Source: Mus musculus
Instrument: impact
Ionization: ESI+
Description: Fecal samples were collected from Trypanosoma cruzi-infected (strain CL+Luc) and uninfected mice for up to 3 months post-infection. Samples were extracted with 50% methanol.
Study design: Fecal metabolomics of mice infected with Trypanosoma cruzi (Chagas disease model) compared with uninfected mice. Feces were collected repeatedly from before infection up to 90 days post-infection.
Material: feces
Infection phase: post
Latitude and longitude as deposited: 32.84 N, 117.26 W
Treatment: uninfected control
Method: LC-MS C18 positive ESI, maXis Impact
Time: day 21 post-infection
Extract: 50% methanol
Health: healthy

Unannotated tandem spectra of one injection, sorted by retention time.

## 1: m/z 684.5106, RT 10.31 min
[682.4553 | 1.000; 682.1207 | 0.756; 682.7910 | 0.621; 117.0955 | 0.466; 447.2959 | 0.447; 389.2538 | 0.406; 175.1369 | 0.397; 505.3349 | 0.369; 679.4613 | 0.350; 621.4208 | 0.339]

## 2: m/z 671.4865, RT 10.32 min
[447.2934 | 1.000; 117.0950 | 0.928; 505.3361 | 0.838; 175.1370 | 0.747; 389.2529 | 0.702; 621.4172 | 0.671; 563.3781 | 0.665; 446.2886 | 0.530; 637.4152 | 0.522; 475.3074 | 0.486]

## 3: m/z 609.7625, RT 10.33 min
[447.2948 | 1.000; 389.2532 | 0.780; 505.3363 | 0.734; 563.3774 | 0.721; 438.2913 | 0.462; 117.0953 | 0.456; 467.3123 | 0.452; 409.2703 | 0.444; 380.2474 | 0.435; 175.1364 | 0.417]

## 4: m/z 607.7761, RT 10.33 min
[447.2940 | 1.000; 505.3365 | 0.733; 389.2544 | 0.728; 563.3767 | 0.666; 409.2693 | 0.481; 467.3121 | 0.475; 438.2908 | 0.414; 117.0951 | 0.396; 380.2486 | 0.389; 175.1371 | 0.331]

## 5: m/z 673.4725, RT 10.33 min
[447.2950 | 1.000; 389.2529 | 0.909; 505.3358 | 0.890; 563.3781 | 0.743; 117.0953 | 0.628; 621.4172 | 0.613; 446.2884 | 0.608; 405.2479 | 0.587; 475.3072 | 0.560; 417.2673 | 0.559]

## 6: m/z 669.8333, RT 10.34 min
[117.0954 | 1.000; 505.3362 | 0.956; 447.2949 | 0.950; 563.3771 | 0.922; 621.4182 | 0.858; 389.2526 | 0.834; 175.1365 | 0.703; 463.2897 | 0.633; 446.2877 | 0.626; 637.4164 | 0.592]

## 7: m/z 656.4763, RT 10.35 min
[447.2946 | 1.000; 117.0957 | 0.966; 505.3376 | 0.909; 621.4186 | 0.804; 563.3781 | 0.798; 389.2536 | 0.776; 419.2638 | 0.756; 651.4307 | 0.660; 175.1367 | 0.614; 593.3913 | 0.608]

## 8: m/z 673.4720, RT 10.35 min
[447.2939 | 1.000; 505.3355 | 0.782; 389.2527 | 0.708; 117.0957 | 0.659; 563.3778 | 0.631; 475.3093 | 0.609; 446.2872 | 0.589; 621.4203 | 0.532; 417.2680 | 0.500; 409.2671 | 0.500]

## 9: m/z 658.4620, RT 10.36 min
[447.2936 | 1.000; 505.3345 | 0.734; 389.2530 | 0.703; 117.0955 | 0.640; 621.4194 | 0.625; 651.4297 | 0.623; 419.2626 | 0.559; 563.3768 | 0.552; 453.2948 | 0.520; 482.3146 | 0.517]

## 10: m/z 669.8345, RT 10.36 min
[447.2952 | 1.000; 667.7809 | 0.813; 667.4455 | 0.772; 505.3340 | 0.762; 389.2529 | 0.733; 117.0948 | 0.712; 563.3794 | 0.682; 621.4211 | 0.641; 668.1129 | 0.615; 175.1371 | 0.610]

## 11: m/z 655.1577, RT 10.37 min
[447.2944 | 1.000; 652.1926 | 0.937; 652.4415 | 0.812; 117.0951 | 0.751; 505.3366 | 0.704; 563.3773 | 0.676; 651.4286 | 0.626; 621.4188 | 0.615; 389.2531 | 0.596; 419.2644 | 0.589]

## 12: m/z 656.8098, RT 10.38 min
[447.2939 | 1.000; 117.0954 | 0.808; 505.3366 | 0.768; 389.2530 | 0.722; 621.4204 | 0.671; 563.3788 | 0.628; 477.3055 | 0.625; 651.4282 | 0.613; 535.3466 | 0.590; 419.2628 | 0.572]

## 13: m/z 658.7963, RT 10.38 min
[447.2943 | 1.000; 389.2544 | 0.851; 505.3374 | 0.811; 651.4288 | 0.763; 453.2956 | 0.750; 621.4220 | 0.715; 117.0957 | 0.714; 563.3777 | 0.686; 419.2639 | 0.676; 424.2752 | 0.666]

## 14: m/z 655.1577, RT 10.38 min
[447.2945 | 1.000; 117.0954 | 0.905; 652.1936 | 0.903; 652.4442 | 0.879; 505.3368 | 0.767; 389.2529 | 0.766; 563.3773 | 0.724; 621.4200 | 0.707; 593.3914 | 0.624; 651.4310 | 0.601]

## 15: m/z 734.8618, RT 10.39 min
[117.0955 | 1.000; 175.1372 | 0.733; 731.4879 | 0.672; 731.1570 | 0.598; 447.2940 | 0.507; 505.3363 | 0.492; 731.8217 | 0.487; 233.1786 | 0.437; 621.4193 | 0.431; 389.2527 | 0.423]

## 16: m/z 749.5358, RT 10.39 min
[117.0954 | 1.000; 746.1644 | 0.780; 505.3311 | 0.753; 447.2911 | 0.684; 175.1376 | 0.668; 563.3738 | 0.668; 621.4142 | 0.639; 389.2517 | 0.528; 746.5007 | 0.511; 679.4604 | 0.511]

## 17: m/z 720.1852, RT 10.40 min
[117.0949 | 1.000; 175.1369 | 0.821; 717.1507 | 0.811; 716.8102 | 0.789; 447.2932 | 0.650; 716.4780 | 0.616; 233.1776 | 0.581; 99.0853 | 0.573; 157.1262 | 0.541; 563.3776 | 0.520]

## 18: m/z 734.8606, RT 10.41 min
[117.0953 | 1.000; 175.1365 | 0.798; 505.3371 | 0.713; 731.4860 | 0.707; 731.1533 | 0.682; 447.2947 | 0.622; 731.8207 | 0.563; 679.4603 | 0.559; 99.0850 | 0.535; 389.2523 | 0.530]

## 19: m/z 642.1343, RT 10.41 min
[447.2944 | 1.000; 505.3362 | 0.825; 621.4198 | 0.802; 117.0958 | 0.767; 389.2547 | 0.756; 433.2801 | 0.681; 638.6724 | 0.616; 607.4032 | 0.608; 175.1368 | 0.589; 431.2838 | 0.581]

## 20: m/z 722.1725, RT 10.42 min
[447.2955 | 1.000; 117.0957 | 0.900; 505.3369 | 0.825; 679.4637 | 0.737; 563.3770 | 0.734; 389.2530 | 0.694; 175.1360 | 0.683; 461.2964 | 0.662; 99.0851 | 0.657; 432.2740 | 0.643]

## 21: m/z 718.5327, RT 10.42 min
[716.4783 | 1.000; 716.1432 | 0.795; 716.8106 | 0.717; 175.1361 | 0.660; 117.0953 | 0.621; 447.2935 | 0.492; 679.4609 | 0.438; 563.3759 | 0.436; 505.3346 | 0.429; 389.2516 | 0.392]

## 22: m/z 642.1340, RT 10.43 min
[447.2939 | 1.000; 389.2532 | 0.771; 117.0954 | 0.749; 433.2784 | 0.699; 621.4176 | 0.635; 607.4035 | 0.607; 491.3221 | 0.606; 563.3768 | 0.599; 505.3367 | 0.575; 460.3038 | 0.523]

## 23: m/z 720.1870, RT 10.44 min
[117.0951 | 1.000; 716.8118 | 0.674; 447.2943 | 0.640; 175.1366 | 0.570; 505.3350 | 0.547; 716.4776 | 0.512; 679.4591 | 0.500; 717.1446 | 0.474; 621.4191 | 0.457; 563.3771 | 0.435]

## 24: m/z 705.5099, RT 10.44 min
[702.4728 | 1.000; 117.0954 | 0.887; 175.1368 | 0.762; 505.3355 | 0.670; 702.1380 | 0.642; 447.2951 | 0.606; 233.1775 | 0.538; 157.1268 | 0.489; 679.4609 | 0.480; 115.0804 | 0.458]

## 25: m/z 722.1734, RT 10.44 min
[447.2946 | 1.000; 505.3354 | 0.808; 117.0955 | 0.775; 461.2943 | 0.766; 563.3771 | 0.761; 175.1366 | 0.748; 490.3153 | 0.724; 679.4620 | 0.705; 389.2519 | 0.699; 403.2525 | 0.665]

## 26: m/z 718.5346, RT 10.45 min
[716.4766 | 1.000; 716.1421 | 0.797; 716.8122 | 0.776; 117.0956 | 0.551; 447.2938 | 0.517; 175.1369 | 0.474; 621.4182 | 0.401; 563.3758 | 0.381; 679.4624 | 0.379; 389.2546 | 0.357]

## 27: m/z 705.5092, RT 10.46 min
[117.0955 | 1.000; 447.2949 | 0.792; 175.1360 | 0.740; 563.3776 | 0.575; 702.1367 | 0.545; 389.2542 | 0.543; 505.3373 | 0.525; 468.3014 | 0.514; 621.4191 | 0.502; 679.4642 | 0.487]

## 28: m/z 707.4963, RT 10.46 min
[447.2938 | 1.000; 117.0954 | 0.978; 505.3366 | 0.904; 621.4200 | 0.848; 439.2811 | 0.803; 389.2538 | 0.775; 563.3762 | 0.734; 468.3005 | 0.723; 679.4605 | 0.717; 497.3239 | 0.645]

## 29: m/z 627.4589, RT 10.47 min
[447.2941 | 1.000; 563.3787 | 0.854; 505.3362 | 0.837; 621.4199 | 0.828; 389.2527 | 0.624; 438.2890 | 0.536; 117.0951 | 0.514; 624.4235 | 0.505; 175.1371 | 0.464; 467.3121 | 0.464]

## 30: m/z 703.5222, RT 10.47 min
[701.8036 | 1.000; 117.0954 | 0.701; 701.4706 | 0.672; 447.2955 | 0.608; 175.1369 | 0.562; 389.2532 | 0.517; 505.3369 | 0.508; 563.3794 | 0.488; 679.4611 | 0.477; 621.4142 | 0.476]

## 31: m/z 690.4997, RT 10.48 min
[688.4677 | 1.000; 687.4634 | 0.995; 117.0952 | 0.931; 688.9694 | 0.912; 688.7161 | 0.875; 687.7991 | 0.855; 447.2943 | 0.786; 505.3362 | 0.775; 688.1309 | 0.644; 389.2516 | 0.637]

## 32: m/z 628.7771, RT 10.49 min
[447.2946 | 1.000; 505.3357 | 0.902; 621.4198 | 0.812; 563.3787 | 0.684; 389.2523 | 0.683; 117.0952 | 0.515; 409.2678 | 0.475; 467.3112 | 0.473; 380.2498 | 0.437; 438.2904 | 0.415]

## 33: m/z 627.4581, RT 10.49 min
[447.2951 | 1.000; 621.4194 | 0.882; 505.3368 | 0.811; 563.3762 | 0.789; 389.2529 | 0.763; 438.2896 | 0.577; 117.0951 | 0.533; 409.2684 | 0.483; 467.3115 | 0.482; 175.1370 | 0.429]

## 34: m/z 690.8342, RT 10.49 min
[117.0957 | 1.000; 447.2938 | 0.898; 688.7158 | 0.744; 175.1365 | 0.739; 505.3372 | 0.701; 688.4677 | 0.641; 688.9693 | 0.628; 389.2517 | 0.537; 687.7996 | 0.507; 679.4601 | 0.497]

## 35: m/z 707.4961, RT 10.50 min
[447.2929 | 1.000; 468.3006 | 0.901; 117.0951 | 0.827; 679.4621 | 0.805; 505.3363 | 0.792; 621.4186 | 0.735; 410.2589 | 0.733; 563.3746 | 0.703; 389.2521 | 0.679; 439.2796 | 0.671]

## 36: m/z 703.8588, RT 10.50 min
[701.8028 | 1.000; 701.4686 | 0.979; 702.1368 | 0.809; 117.0953 | 0.726; 447.2944 | 0.624; 679.4618 | 0.620; 175.1370 | 0.581; 621.4190 | 0.551; 389.2535 | 0.550; 563.3767 | 0.525]

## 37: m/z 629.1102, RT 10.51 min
[447.2934 | 1.000; 621.4180 | 0.740; 505.3345 | 0.735; 563.3764 | 0.692; 389.2519 | 0.665; 438.2901 | 0.504; 409.2686 | 0.502; 467.3103 | 0.430; 117.0950 | 0.404; 496.3308 | 0.397]

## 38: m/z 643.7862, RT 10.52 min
[642.1748 | 1.000; 641.9249 | 0.901; 447.2932 | 0.882; 505.3356 | 0.599; 433.2797 | 0.581; 389.2521 | 0.563; 641.1863 | 0.563; 563.3781 | 0.557; 607.4017 | 0.498; 641.4352 | 0.492]

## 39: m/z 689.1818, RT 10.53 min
[447.2949 | 1.000; 505.3352 | 0.879; 117.0951 | 0.866; 175.1368 | 0.839; 679.4590 | 0.726; 621.4188 | 0.708; 563.3769 | 0.706; 475.3073 | 0.702; 389.2529 | 0.662; 405.2471 | 0.595]

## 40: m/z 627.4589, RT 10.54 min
[447.2937 | 1.000; 621.4188 | 0.829; 505.3364 | 0.786; 389.2519 | 0.765; 563.3762 | 0.762; 409.2681 | 0.465; 117.0953 | 0.457; 438.2906 | 0.420; 467.3127 | 0.415; 380.2462 | 0.357]

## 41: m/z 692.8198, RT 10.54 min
[447.2937 | 1.000; 621.4180 | 0.835; 505.3348 | 0.798; 389.2528 | 0.773; 446.2872 | 0.763; 475.3077 | 0.756; 504.3286 | 0.720; 117.0956 | 0.711; 679.4586 | 0.680; 563.3770 | 0.668]

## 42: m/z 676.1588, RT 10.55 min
[447.2942 | 1.000; 117.0953 | 0.972; 505.3358 | 0.815; 175.1368 | 0.786; 651.4290 | 0.746; 419.2621 | 0.743; 389.2511 | 0.722; 621.4169 | 0.712; 563.3766 | 0.681; 477.3033 | 0.637]

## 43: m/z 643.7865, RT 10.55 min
[642.1759 | 1.000; 641.9255 | 0.669; 641.1841 | 0.378; 641.4352 | 0.318; 447.2920 | 0.308; 640.9315 | 0.268; 505.3338 | 0.236; 563.3776 | 0.232; 389.2541 | 0.228; 491.3195 | 0.219]

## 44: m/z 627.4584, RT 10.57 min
[447.2934 | 1.000; 621.4185 | 0.872; 505.3363 | 0.847; 563.3772 | 0.804; 389.2523 | 0.773; 438.2905 | 0.580; 409.2686 | 0.512; 467.3122 | 0.494; 117.0956 | 0.475; 175.1365 | 0.346]

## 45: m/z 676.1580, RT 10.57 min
[447.2949 | 1.000; 117.0953 | 0.869; 389.2526 | 0.730; 505.3343 | 0.725; 621.4203 | 0.686; 563.3773 | 0.662; 175.1359 | 0.658; 651.4291 | 0.639; 453.2971 | 0.580; 477.3040 | 0.540]

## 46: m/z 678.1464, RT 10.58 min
[447.2943 | 1.000; 621.4189 | 0.894; 389.2545 | 0.875; 453.2946 | 0.832; 424.2743 | 0.812; 482.3157 | 0.775; 563.3783 | 0.773; 505.3342 | 0.760; 395.2523 | 0.734; 117.0953 | 0.734]

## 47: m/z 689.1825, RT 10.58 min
[686.7923 | 1.000; 687.1271 | 0.968; 447.2945 | 0.790; 687.4623 | 0.733; 505.3359 | 0.677; 117.0953 | 0.659; 563.3766 | 0.650; 389.2519 | 0.647; 679.4580 | 0.617; 621.4177 | 0.610]

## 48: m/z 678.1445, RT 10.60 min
[447.2949 | 1.000; 505.3351 | 0.884; 117.0954 | 0.857; 453.2943 | 0.767; 424.2753 | 0.724; 563.3765 | 0.707; 419.2627 | 0.705; 389.2529 | 0.701; 621.4177 | 0.696; 438.2892 | 0.664]

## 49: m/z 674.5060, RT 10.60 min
[447.2956 | 1.000; 117.0952 | 0.905; 505.3360 | 0.868; 621.4196 | 0.825; 389.2529 | 0.697; 563.3780 | 0.678; 453.2957 | 0.651; 419.2632 | 0.643; 651.4307 | 0.631; 424.2747 | 0.630]

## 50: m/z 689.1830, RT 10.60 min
[686.7902 | 1.000; 687.1291 | 0.910; 687.4621 | 0.693; 117.0953 | 0.583; 447.2941 | 0.580; 389.2539 | 0.537; 679.4639 | 0.529; 505.3345 | 0.508; 175.1371 | 0.446; 563.3769 | 0.444]

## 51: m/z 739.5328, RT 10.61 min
[736.4968 | 1.000; 117.0958 | 0.890; 175.1374 | 0.669; 736.1603 | 0.601; 735.8303 | 0.488; 737.5043 | 0.426; 157.1261 | 0.406; 447.2941 | 0.399; 233.1784 | 0.392; 505.3351 | 0.388]

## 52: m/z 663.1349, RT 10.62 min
[447.2933 | 1.000; 117.0956 | 0.973; 563.3783 | 0.947; 433.2784 | 0.939; 505.3353 | 0.901; 460.3033 | 0.843; 438.2909 | 0.819; 389.2528 | 0.809; 431.2823 | 0.748; 489.3229 | 0.739]

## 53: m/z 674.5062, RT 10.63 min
[117.0953 | 1.000; 447.2940 | 0.878; 621.4192 | 0.735; 505.3380 | 0.729; 175.1370 | 0.638; 419.2634 | 0.636; 563.3765 | 0.621; 453.2951 | 0.606; 651.4302 | 0.594; 389.2522 | 0.583]

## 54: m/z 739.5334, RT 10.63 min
[117.0953 | 1.000; 736.4954 | 0.917; 175.1368 | 0.915; 736.1592 | 0.828; 447.2913 | 0.653; 233.1773 | 0.640; 737.5040 | 0.616; 735.8260 | 0.608; 679.4585 | 0.604; 621.4177 | 0.596]

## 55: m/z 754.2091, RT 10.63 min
[117.0951 | 1.000; 175.1364 | 0.832; 750.5000 | 0.589; 447.2932 | 0.546; 750.8343 | 0.531; 505.3338 | 0.503; 737.5013 | 0.485; 233.1779 | 0.480; 679.4597 | 0.472; 621.4194 | 0.461]

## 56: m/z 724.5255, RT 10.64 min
[721.4852 | 1.000; 721.8187 | 0.663; 117.0957 | 0.594; 175.1368 | 0.490; 722.1566 | 0.418; 447.2957 | 0.379; 233.1792 | 0.378; 99.0854 | 0.362; 115.0794 | 0.351; 679.4612 | 0.340]

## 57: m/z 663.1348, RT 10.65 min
[447.2935 | 1.000; 433.2786 | 0.835; 389.2523 | 0.797; 117.0953 | 0.793; 505.3338 | 0.771; 621.4196 | 0.765; 563.3750 | 0.762; 431.2818 | 0.709; 460.3028 | 0.687; 438.2900 | 0.619]

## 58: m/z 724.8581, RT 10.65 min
[721.4863 | 1.000; 175.1360 | 0.985; 117.0955 | 0.980; 721.8199 | 0.758; 505.3329 | 0.697; 447.2921 | 0.651; 389.2506 | 0.616; 99.0849 | 0.558; 233.1779 | 0.549; 679.4604 | 0.536]

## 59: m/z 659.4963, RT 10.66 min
[447.2942 | 1.000; 117.0957 | 0.870; 505.3356 | 0.852; 563.3795 | 0.833; 389.2532 | 0.803; 460.3023 | 0.796; 433.2789 | 0.773; 621.4201 | 0.727; 491.3187 | 0.724; 607.4034 | 0.689]

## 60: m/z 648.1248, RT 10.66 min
[447.2944 | 1.000; 505.3360 | 0.770; 563.3762 | 0.727; 389.2520 | 0.701; 467.3117 | 0.670; 621.4188 | 0.662; 117.0952 | 0.579; 409.2679 | 0.529; 438.2895 | 0.522; 175.1365 | 0.405]

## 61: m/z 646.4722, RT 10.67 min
[447.2932 | 1.000; 505.3345 | 0.863; 563.3765 | 0.809; 389.2533 | 0.807; 621.4186 | 0.764; 438.2897 | 0.675; 643.4393 | 0.601; 175.1368 | 0.589; 409.2699 | 0.572; 467.3092 | 0.569]

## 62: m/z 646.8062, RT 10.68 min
[447.2932 | 1.000; 505.3360 | 0.946; 621.4189 | 0.930; 563.3765 | 0.830; 389.2532 | 0.783; 409.2702 | 0.567; 117.0953 | 0.566; 438.2903 | 0.563; 175.1366 | 0.542; 467.3094 | 0.518]

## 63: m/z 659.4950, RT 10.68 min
[447.2938 | 1.000; 505.3347 | 0.843; 563.3770 | 0.782; 621.4198 | 0.780; 117.0958 | 0.751; 433.2794 | 0.724; 389.2539 | 0.666; 375.2365 | 0.646; 607.4018 | 0.589; 175.1371 | 0.586]

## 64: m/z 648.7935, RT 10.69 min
[447.2941 | 1.000; 505.3380 | 0.830; 438.2911 | 0.816; 621.4195 | 0.808; 389.2534 | 0.790; 467.3115 | 0.739; 563.3779 | 0.715; 409.2690 | 0.707; 496.3299 | 0.520; 117.0952 | 0.496]

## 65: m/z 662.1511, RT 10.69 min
[447.2947 | 1.000; 505.3353 | 0.917; 389.2519 | 0.848; 621.4194 | 0.841; 117.0954 | 0.838; 563.3768 | 0.802; 433.2791 | 0.797; 491.3190 | 0.785; 607.4046 | 0.750; 431.2818 | 0.710]

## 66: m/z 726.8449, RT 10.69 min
[117.0953 | 1.000; 447.2937 | 0.806; 621.4176 | 0.759; 679.4611 | 0.708; 505.3369 | 0.706; 497.3224 | 0.703; 468.3015 | 0.701; 389.2550 | 0.677; 439.2804 | 0.651; 409.2686 | 0.631]

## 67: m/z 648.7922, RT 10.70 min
[447.2957 | 1.000; 505.3359 | 0.976; 389.2527 | 0.898; 621.4194 | 0.837; 409.2696 | 0.828; 438.2906 | 0.779; 563.3779 | 0.766; 467.3121 | 0.723; 117.0954 | 0.572; 380.2487 | 0.512]

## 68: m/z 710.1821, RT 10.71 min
[117.0957 | 1.000; 175.1370 | 0.796; 447.2931 | 0.743; 505.3353 | 0.651; 157.1266 | 0.631; 563.3774 | 0.612; 233.1784 | 0.595; 389.2519 | 0.585; 446.2887 | 0.578; 679.4628 | 0.555]

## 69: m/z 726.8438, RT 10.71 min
[447.2955 | 1.000; 117.0958 | 0.897; 497.3243 | 0.879; 439.2807 | 0.839; 468.3030 | 0.827; 679.4586 | 0.806; 389.2517 | 0.789; 505.3366 | 0.767; 621.4196 | 0.748; 563.3775 | 0.745]

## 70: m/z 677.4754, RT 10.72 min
[117.0954 | 1.000; 467.3092 | 0.894; 621.4204 | 0.831; 175.1365 | 0.793; 447.2946 | 0.770; 157.1255 | 0.748; 453.2936 | 0.736; 438.2888 | 0.717; 505.3361 | 0.701; 563.3779 | 0.624]

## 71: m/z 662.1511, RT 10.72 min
[447.2935 | 1.000; 433.2779 | 0.972; 117.0954 | 0.959; 621.4185 | 0.920; 389.2543 | 0.919; 505.3377 | 0.915; 563.3779 | 0.852; 607.4046 | 0.802; 491.3227 | 0.790; 549.3625 | 0.780]

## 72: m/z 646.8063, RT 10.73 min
[447.2951 | 1.000; 505.3354 | 0.860; 621.4189 | 0.847; 563.3782 | 0.812; 389.2532 | 0.777; 438.2910 | 0.549; 409.2696 | 0.545; 467.3119 | 0.504; 117.0956 | 0.469; 380.2484 | 0.408]

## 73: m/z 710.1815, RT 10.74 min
[175.1369 | 1.000; 117.0953 | 0.947; 447.2936 | 0.947; 505.3360 | 0.838; 563.3784 | 0.829; 679.4606 | 0.701; 621.4203 | 0.674; 695.4547 | 0.620; 637.4125 | 0.583; 504.3293 | 0.579]

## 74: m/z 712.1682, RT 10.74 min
[447.2936 | 1.000; 505.3361 | 0.938; 504.3298 | 0.811; 475.3078 | 0.807; 563.3779 | 0.802; 117.0950 | 0.768; 446.2873 | 0.754; 389.2538 | 0.737; 621.4185 | 0.701; 679.4609 | 0.661]

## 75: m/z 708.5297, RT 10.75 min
[447.2946 | 1.000; 117.0957 | 0.954; 175.1367 | 0.762; 446.2874 | 0.697; 505.3352 | 0.667; 417.2667 | 0.635; 695.4568 | 0.626; 475.3098 | 0.626; 563.3771 | 0.625; 621.4194 | 0.618]

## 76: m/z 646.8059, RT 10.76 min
[447.2947 | 1.000; 505.3358 | 0.808; 621.4183 | 0.796; 389.2533 | 0.728; 563.3779 | 0.721; 409.2688 | 0.520; 438.2901 | 0.511; 117.0954 | 0.486; 467.3118 | 0.467; 380.2487 | 0.392]

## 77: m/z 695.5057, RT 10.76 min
[447.2933 | 1.000; 117.0959 | 0.945; 563.3757 | 0.925; 175.1375 | 0.824; 621.4194 | 0.808; 419.2637 | 0.798; 505.3339 | 0.781; 679.4592 | 0.761; 477.3039 | 0.749; 389.2540 | 0.745]

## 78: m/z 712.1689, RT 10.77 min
[447.2946 | 1.000; 389.2532 | 0.998; 446.2873 | 0.969; 117.0958 | 0.901; 505.3350 | 0.862; 475.3075 | 0.775; 679.4592 | 0.755; 621.4210 | 0.741; 409.2690 | 0.698; 504.3281 | 0.692]

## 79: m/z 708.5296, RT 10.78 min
[447.2936 | 1.000; 117.0954 | 0.938; 505.3358 | 0.867; 706.4761 | 0.856; 621.4175 | 0.760; 679.4600 | 0.748; 563.3762 | 0.720; 175.1372 | 0.719; 389.2527 | 0.715; 695.4555 | 0.670]

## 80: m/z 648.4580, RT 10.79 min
[447.2953 | 1.000; 621.4203 | 0.851; 505.3365 | 0.777; 389.2537 | 0.766; 563.3783 | 0.743; 409.2695 | 0.707; 438.2915 | 0.640; 467.3119 | 0.611; 117.0956 | 0.455; 380.2489 | 0.453]

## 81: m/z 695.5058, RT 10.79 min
[117.0957 | 1.000; 447.2956 | 0.960; 679.4609 | 0.868; 621.4213 | 0.817; 563.3783 | 0.791; 505.3376 | 0.772; 453.2972 | 0.770; 175.1375 | 0.761; 419.2625 | 0.719; 389.2531 | 0.700]

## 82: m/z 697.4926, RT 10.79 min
[447.2955 | 1.000; 621.4193 | 0.854; 505.3349 | 0.817; 438.2921 | 0.760; 395.2534 | 0.753; 453.2951 | 0.749; 482.3174 | 0.729; 389.2549 | 0.723; 424.2771 | 0.708; 511.3395 | 0.704]

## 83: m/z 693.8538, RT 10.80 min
[117.0955 | 1.000; 447.2939 | 0.995; 679.4609 | 0.891; 563.3793 | 0.858; 482.3174 | 0.852; 453.2969 | 0.851; 505.3372 | 0.807; 175.1368 | 0.746; 621.4203 | 0.733; 409.2702 | 0.709]

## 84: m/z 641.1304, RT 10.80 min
[447.2946 | 1.000; 505.3378 | 0.890; 563.3792 | 0.801; 621.4194 | 0.789; 389.2531 | 0.763; 117.0955 | 0.592; 175.1368 | 0.513; 438.2936 | 0.420; 467.3142 | 0.408; 409.2721 | 0.386]

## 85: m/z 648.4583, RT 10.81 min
[447.2957 | 1.000; 621.4214 | 0.770; 505.3369 | 0.717; 563.3788 | 0.706; 389.2539 | 0.658; 438.2908 | 0.648; 409.2709 | 0.641; 467.3132 | 0.581; 645.6806 | 0.513; 380.2499 | 0.495]

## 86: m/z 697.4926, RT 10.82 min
[447.2952 | 1.000; 389.2541 | 0.858; 505.3359 | 0.836; 679.4621 | 0.830; 424.2753 | 0.826; 482.3182 | 0.808; 453.2955 | 0.800; 438.2921 | 0.740; 117.0959 | 0.736; 621.4222 | 0.723]

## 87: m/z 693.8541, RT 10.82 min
[117.0957 | 1.000; 447.2943 | 0.911; 424.2768 | 0.774; 679.4644 | 0.774; 438.2918 | 0.753; 389.2524 | 0.741; 621.4210 | 0.733; 505.3370 | 0.725; 563.3793 | 0.688; 175.1375 | 0.646]

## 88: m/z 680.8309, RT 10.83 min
[677.7111 | 1.000; 677.4594 | 0.794; 678.4587 | 0.610; 678.7040 | 0.607; 677.9623 | 0.605; 117.0959 | 0.550; 447.2946 | 0.519; 677.7949 | 0.466; 433.2794 | 0.450; 505.3380 | 0.427]

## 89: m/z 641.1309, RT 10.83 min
[505.3364 | 1.000; 447.2957 | 0.978; 563.3796 | 0.674; 389.2525 | 0.665; 621.4210 | 0.607; 117.0952 | 0.589; 438.2912 | 0.488; 467.3137 | 0.488; 409.2693 | 0.455; 175.1369 | 0.429]

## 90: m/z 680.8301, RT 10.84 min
[677.7109 | 1.000; 677.9612 | 0.729; 677.4599 | 0.725; 117.0957 | 0.724; 447.2943 | 0.677; 505.3372 | 0.589; 678.4567 | 0.554; 563.3772 | 0.538; 665.4467 | 0.535; 389.2533 | 0.521]

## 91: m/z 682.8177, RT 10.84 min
[447.2959 | 1.000; 505.3365 | 0.787; 621.4190 | 0.766; 431.2839 | 0.749; 438.2919 | 0.730; 117.0957 | 0.709; 460.3047 | 0.681; 467.3128 | 0.677; 665.4497 | 0.648; 679.4628 | 0.635]

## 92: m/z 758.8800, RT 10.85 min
[117.0958 | 1.000; 755.5117 | 0.908; 175.1371 | 0.856; 755.1731 | 0.665; 447.2974 | 0.571; 737.5075 | 0.493; 563.3784 | 0.493; 679.4611 | 0.493; 157.1253 | 0.484; 233.1782 | 0.474]

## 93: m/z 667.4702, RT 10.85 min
[648.4467 | 1.000; 447.2967 | 0.963; 648.1101 | 0.935; 438.2894 | 0.772; 621.4179 | 0.768; 505.3362 | 0.767; 409.2705 | 0.677; 563.3794 | 0.658; 117.0952 | 0.642; 467.3098 | 0.598]

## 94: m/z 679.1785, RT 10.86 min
[677.4601 | 1.000; 447.2958 | 0.981; 117.0958 | 0.931; 433.2795 | 0.846; 505.3377 | 0.827; 489.3259 | 0.717; 467.3123 | 0.683; 563.3785 | 0.665; 438.2918 | 0.663; 665.4453 | 0.663]

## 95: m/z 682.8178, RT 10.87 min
[447.2956 | 1.000; 679.4625 | 0.930; 117.0954 | 0.919; 621.4198 | 0.825; 438.2908 | 0.818; 460.3047 | 0.808; 431.2832 | 0.788; 563.3792 | 0.756; 433.2796 | 0.753; 505.3370 | 0.749]

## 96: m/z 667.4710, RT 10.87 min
[621.4203 | 1.000; 447.2956 | 0.959; 505.3366 | 0.932; 389.2537 | 0.853; 563.3770 | 0.813; 438.2922 | 0.783; 496.3333 | 0.758; 467.3103 | 0.734; 409.2693 | 0.650; 380.2490 | 0.629]

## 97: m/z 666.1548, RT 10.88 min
[663.1198 | 1.000; 663.4534 | 0.841; 447.2950 | 0.834; 621.4197 | 0.775; 505.3363 | 0.698; 662.7872 | 0.677; 563.3781 | 0.670; 389.2550 | 0.667; 467.3125 | 0.632; 438.2915 | 0.519]

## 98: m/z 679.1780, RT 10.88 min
[447.2943 | 1.000; 621.4203 | 0.906; 117.0954 | 0.881; 677.4588 | 0.817; 563.3794 | 0.785; 665.4462 | 0.784; 489.3231 | 0.782; 389.2548 | 0.775; 505.3366 | 0.771; 438.2916 | 0.771]

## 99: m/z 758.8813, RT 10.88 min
[117.0960 | 1.000; 175.1379 | 0.820; 755.5081 | 0.761; 621.4205 | 0.643; 505.3355 | 0.635; 157.1266 | 0.632; 563.3780 | 0.631; 737.5047 | 0.618; 755.1754 | 0.607; 490.3169 | 0.596]

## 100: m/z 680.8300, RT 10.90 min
[117.0954 | 1.000; 447.2950 | 0.925; 677.7113 | 0.820; 621.4205 | 0.804; 505.3361 | 0.777; 665.4474 | 0.709; 607.4063 | 0.699; 433.2792 | 0.691; 563.3784 | 0.691; 389.2531 | 0.689]

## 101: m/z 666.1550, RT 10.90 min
[447.2953 | 1.000; 505.3355 | 0.842; 621.4210 | 0.724; 389.2547 | 0.675; 563.3786 | 0.668; 117.0958 | 0.521; 438.2912 | 0.518; 496.3344 | 0.514; 467.3115 | 0.494; 409.2706 | 0.477]

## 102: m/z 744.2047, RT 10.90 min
[117.0958 | 1.000; 175.1370 | 0.762; 468.3016 | 0.581; 447.2950 | 0.577; 621.4202 | 0.562; 737.5041 | 0.559; 99.0857 | 0.557; 563.3778 | 0.548; 740.4940 | 0.505; 679.4620 | 0.502]

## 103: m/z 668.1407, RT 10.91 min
[447.2955 | 1.000; 389.2535 | 0.828; 409.2701 | 0.814; 621.4205 | 0.804; 505.3360 | 0.775; 438.2915 | 0.769; 563.3776 | 0.755; 467.3118 | 0.734; 496.3335 | 0.660; 117.0959 | 0.564]

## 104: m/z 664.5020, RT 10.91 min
[447.2950 | 1.000; 621.4194 | 0.794; 389.2525 | 0.751; 505.3374 | 0.730; 438.2908 | 0.709; 467.3116 | 0.697; 563.3785 | 0.646; 409.2692 | 0.572; 117.0960 | 0.564; 496.3351 | 0.545]

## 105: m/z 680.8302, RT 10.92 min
[447.2939 | 1.000; 117.0959 | 0.905; 505.3371 | 0.856; 621.4179 | 0.750; 665.4434 | 0.729; 433.2788 | 0.729; 563.3780 | 0.721; 607.4026 | 0.683; 389.2529 | 0.671; 175.1371 | 0.661]

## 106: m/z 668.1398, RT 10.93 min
[447.2945 | 1.000; 438.2904 | 0.878; 505.3354 | 0.869; 621.4181 | 0.818; 389.2530 | 0.807; 409.2701 | 0.802; 563.3757 | 0.770; 467.3105 | 0.764; 496.3309 | 0.640; 380.2484 | 0.588]

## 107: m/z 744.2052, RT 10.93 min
[175.1362 | 1.000; 117.0950 | 0.816; 468.3010 | 0.763; 679.4601 | 0.725; 157.1266 | 0.723; 447.2917 | 0.707; 505.3368 | 0.689; 737.5013 | 0.669; 563.3785 | 0.634; 526.3419 | 0.600]

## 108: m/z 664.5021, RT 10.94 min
[447.2930 | 1.000; 621.4183 | 0.824; 505.3363 | 0.719; 563.3770 | 0.712; 409.2693 | 0.710; 389.2531 | 0.692; 467.3108 | 0.650; 438.2898 | 0.642; 380.2476 | 0.536; 496.3314 | 0.516]

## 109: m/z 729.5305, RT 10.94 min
[117.0955 | 1.000; 175.1369 | 0.778; 447.2952 | 0.687; 505.3363 | 0.573; 475.3064 | 0.527; 621.4190 | 0.525; 157.1259 | 0.522; 389.2524 | 0.513; 679.4611 | 0.467; 446.2868 | 0.456]

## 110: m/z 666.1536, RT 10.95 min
[447.2942 | 1.000; 621.4192 | 0.869; 505.3353 | 0.813; 563.3781 | 0.788; 389.2531 | 0.730; 438.2901 | 0.712; 467.3114 | 0.585; 409.2691 | 0.578; 117.0952 | 0.542; 496.3318 | 0.475]

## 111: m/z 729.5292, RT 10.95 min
[117.0955 | 1.000; 175.1364 | 0.744; 447.2930 | 0.620; 505.3375 | 0.527; 563.3774 | 0.490; 475.3063 | 0.452; 157.1261 | 0.452; 695.4542 | 0.451; 679.4641 | 0.447; 621.4185 | 0.421]

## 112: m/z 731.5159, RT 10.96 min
[447.2943 | 1.000; 475.3076 | 0.943; 504.3286 | 0.925; 117.0958 | 0.813; 417.2676 | 0.808; 679.4594 | 0.783; 446.2867 | 0.774; 563.3778 | 0.768; 438.2891 | 0.745; 409.2702 | 0.722]

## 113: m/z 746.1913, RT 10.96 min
[447.2930 | 1.000; 497.3216 | 0.980; 439.2808 | 0.939; 117.0954 | 0.897; 505.3379 | 0.862; 621.4194 | 0.833; 409.2691 | 0.816; 737.5027 | 0.787; 679.4620 | 0.767; 175.1373 | 0.751]

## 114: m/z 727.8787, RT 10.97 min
[117.0953 | 1.000; 725.4869 | 0.733; 175.1361 | 0.730; 446.2870 | 0.684; 447.2917 | 0.682; 389.2521 | 0.660; 475.3088 | 0.649; 621.4172 | 0.647; 504.3283 | 0.629; 505.3331 | 0.612]

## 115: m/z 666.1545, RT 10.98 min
[447.2946 | 1.000; 505.3359 | 0.812; 621.4189 | 0.803; 389.2531 | 0.754; 563.3771 | 0.725; 438.2898 | 0.612; 467.3110 | 0.573; 409.2689 | 0.541; 117.0956 | 0.519; 496.3334 | 0.435]

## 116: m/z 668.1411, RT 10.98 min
[447.2943 | 1.000; 438.2909 | 0.890; 467.3113 | 0.845; 621.4193 | 0.845; 563.3781 | 0.755; 409.2693 | 0.753; 505.3355 | 0.746; 389.2529 | 0.742; 496.3329 | 0.655; 380.2487 | 0.601]

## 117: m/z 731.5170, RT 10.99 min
[117.0951 | 1.000; 447.2942 | 0.920; 446.2880 | 0.891; 475.3089 | 0.821; 417.2680 | 0.818; 679.4619 | 0.804; 438.2890 | 0.770; 409.2693 | 0.750; 504.3290 | 0.747; 533.3514 | 0.720]

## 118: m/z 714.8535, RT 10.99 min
[117.0955 | 1.000; 175.1370 | 0.755; 621.4224 | 0.741; 424.2752 | 0.717; 535.3444 | 0.691; 438.2928 | 0.665; 447.2955 | 0.659; 505.3341 | 0.653; 679.4601 | 0.653; 419.2615 | 0.597]
